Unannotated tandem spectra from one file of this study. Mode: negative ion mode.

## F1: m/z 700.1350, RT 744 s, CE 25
- 242.0117 (100)
- 243.0151 (7)
- 360.0691 (5)

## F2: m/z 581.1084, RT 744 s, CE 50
- 162.0548 (100)
- 242.0118 (70)
- 79.9560 (21)
- 80.9638 (6)
- 163.0581 (6)
- 243.0155 (5)
- 160.0390 (3)

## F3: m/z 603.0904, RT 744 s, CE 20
- 242.0119 (100)
- 243.0153 (6)

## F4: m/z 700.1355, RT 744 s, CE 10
- 242.0121 (100)
- 243.0156 (6)

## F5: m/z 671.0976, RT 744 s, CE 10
- 242.0123 (100)
- 243.0158 (7)

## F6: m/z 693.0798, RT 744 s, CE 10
- 242.0123 (100)
- 693.0787 (23)
- 243.0157 (6)

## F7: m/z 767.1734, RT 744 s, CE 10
- 338.0876 (100)
- 428.0763 (24)
- 339.0907 (10)
- 242.0124 (5)

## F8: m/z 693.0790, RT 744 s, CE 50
- 162.0546 (100)
- 242.0117 (60)
- 79.9558 (21)
- 80.9637 (7)
- 163.0579 (6)
- 243.0151 (4)

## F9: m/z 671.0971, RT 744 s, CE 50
- 162.0546 (100)
- 242.0117 (60)
- 79.9559 (20)
- 163.0579 (7)
- 80.9637 (6)
- 243.0152 (5)
- 156.0110 (3)
- 160.0390 (3)

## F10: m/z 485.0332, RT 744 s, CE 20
- 242.0120 (100)
- 243.0155 (8)

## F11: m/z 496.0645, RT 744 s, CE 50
- 156.0114 (100)
- 252.0440 (7)
- 85.0284 (7)
- 71.0127 (6)
- 157.0149 (4)
- 113.0233 (4)
- 59.0127 (3)

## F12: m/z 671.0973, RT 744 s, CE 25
- 242.0118 (100)
- 243.0153 (7)

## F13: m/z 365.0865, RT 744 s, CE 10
- 365.0855 (100)
- 297.0983 (91)

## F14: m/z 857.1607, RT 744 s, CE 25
- 252.0435 (100)
- 242.0114 (30)
- 428.0753 (30)
- 113.0228 (19)
- 175.0233 (10)
- 156.0110 (7)
- 253.0471 (6)
- 429.0782 (4)
- 243.0147 (3)

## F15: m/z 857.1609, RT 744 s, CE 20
- 428.0755 (100)
- 252.0434 (70)
- 242.0114 (16)
- 113.0227 (14)
- 429.0785 (11)
- 175.0232 (11)
- 253.0471 (4)

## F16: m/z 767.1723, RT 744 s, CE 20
- 338.0870 (100)
- 428.0757 (19)
- 113.0229 (18)
- 242.0117 (15)
- 175.0235 (12)
- 252.0437 (10)
- 339.0901 (10)

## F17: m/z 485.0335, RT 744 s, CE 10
- 242.0123 (100)
- 243.0158 (8)
- 321.9692 (4)

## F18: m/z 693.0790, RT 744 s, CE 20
- 242.0118 (100)
- 243.0152 (7)

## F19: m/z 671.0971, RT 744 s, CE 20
- 242.0118 (100)
- 243.0152 (7)

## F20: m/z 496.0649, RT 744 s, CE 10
- 496.0640 (100)
- 428.0767 (31)
- 450.0587 (29)
- 429.0797 (5)
- 451.0617 (4)
- 242.0126 (1)
- 252.0446 (1)

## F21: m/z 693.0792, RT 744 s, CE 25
- 242.0118 (100)
- 243.0153 (6)

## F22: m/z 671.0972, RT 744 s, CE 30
- 242.0117 (100)
- 243.0152 (7)
- 162.0547 (5)

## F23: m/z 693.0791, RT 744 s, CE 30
- 242.0117 (100)
- 243.0151 (6)
- 162.0546 (4)

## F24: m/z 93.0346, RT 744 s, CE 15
- 93.0344 (100)
- 90.9042 (1)

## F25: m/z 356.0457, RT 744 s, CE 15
- 356.0448 (100)
- 276.0879 (36)
- 161.0607 (3)

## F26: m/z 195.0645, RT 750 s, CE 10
- 195.0642 (100)
- 151.0764 (1)
- 169.0846 (1)
- 148.9187 (1)

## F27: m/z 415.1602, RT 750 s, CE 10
- 415.1599 (100)
- 347.1710 (4)
- 175.0242 (1)
- 113.0236 (1)
- 348.1744 (1)

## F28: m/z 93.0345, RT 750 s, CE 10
- 93.0344 (100)
- 92.9282 (1)

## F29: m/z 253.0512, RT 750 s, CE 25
- 253.0508 (100)
- 195.0639 (1)

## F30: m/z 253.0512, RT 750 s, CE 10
- 253.0508 (100)
- 253.1440 (1)

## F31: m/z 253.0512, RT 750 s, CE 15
- 253.0508 (100)
- 195.0639 (1)

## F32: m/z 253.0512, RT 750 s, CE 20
- 253.0507 (100)
- 195.0639 (1)

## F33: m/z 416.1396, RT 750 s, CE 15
- 416.1385 (100)
- 336.0810 (3)
- 348.1747 (3)
- 240.0053 (2)
- 239.0025 (1)
- 280.9986 (1)
- 113.0241 (1)
- 175.0245 (1)
- 335.0774 (1)
- 193.0351 (1)
- 348.9863 (1)

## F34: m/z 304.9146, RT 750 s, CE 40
- 146.9610 (100)
- 174.9559 (17)
- 118.9660 (9)

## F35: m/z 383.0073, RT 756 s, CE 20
- 339.0168 (100)
- 383.0069 (30)
- 116.9276 (27)
- 340.0199 (13)
- 184.9539 (6)
- 230.9592 (4)
- 142.9431 (4)
- 198.9333 (4)
- 256.9390 (3)
- 100.9327 (3)
- 321.0067 (3)
- 126.9484 (3)

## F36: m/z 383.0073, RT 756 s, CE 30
- 339.0168 (100)
- 116.9276 (64)
- 230.9591 (35)
- 142.9430 (20)
- 184.9536 (17)
- 100.9327 (13)
- 126.9484 (13)
- 340.0199 (13)
- 114.9479 (12)
- 154.9433 (7)
- 170.9382 (6)
- 113.0235 (6)
- 117.9278 (5)
- 198.9333 (3)
- 248.9850 (3)

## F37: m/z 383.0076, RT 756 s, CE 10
- 383.0072 (100)
- 339.0171 (13)
- 116.9280 (2)
- 340.0203 (2)
- 256.9392 (1)
- 364.9969 (1)
- 274.9497 (1)
- 345.1555 (1)
- 348.0067 (1)
- 184.9541 (1)
- 284.0857 (1)
- 321.0064 (1)

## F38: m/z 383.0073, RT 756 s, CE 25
- 339.0168 (100)
- 116.9276 (35)
- 230.9591 (13)
- 340.0199 (13)
- 184.9537 (8)
- 142.9431 (8)
- 383.0069 (7)
- 126.9484 (6)
- 100.9327 (6)
- 154.9433 (4)
- 113.0235 (3)
- 170.9383 (3)
- 198.9333 (3)

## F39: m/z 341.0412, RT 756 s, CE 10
- 341.0408 (100)
- 283.0822 (17)
- 284.0857 (2)
- 113.0239 (2)
- 175.0244 (1)

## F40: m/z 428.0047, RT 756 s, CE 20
- 383.0066 (100)
- 428.0042 (71)
- 338.0089 (68)
- 171.9455 (34)
- 245.9462 (28)
- 355.0116 (21)
- 384.0112 (20)
- 339.0145 (17)
- 113.0234 (11)
- 184.9533 (9)
- 229.9512 (9)
- 212.9484 (9)
- 186.9326 (8)
- 356.0156 (7)
- 261.9928 (6)
- 175.0239 (5)
- 188.9483 (5)
- 278.9956 (5)
- 230.9590 (5)
- 361.1501 (4)
- 158.9376 (4)
- 199.9405 (4)
- 248.9849 (3)

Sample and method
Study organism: Homo sapiens
Dataset: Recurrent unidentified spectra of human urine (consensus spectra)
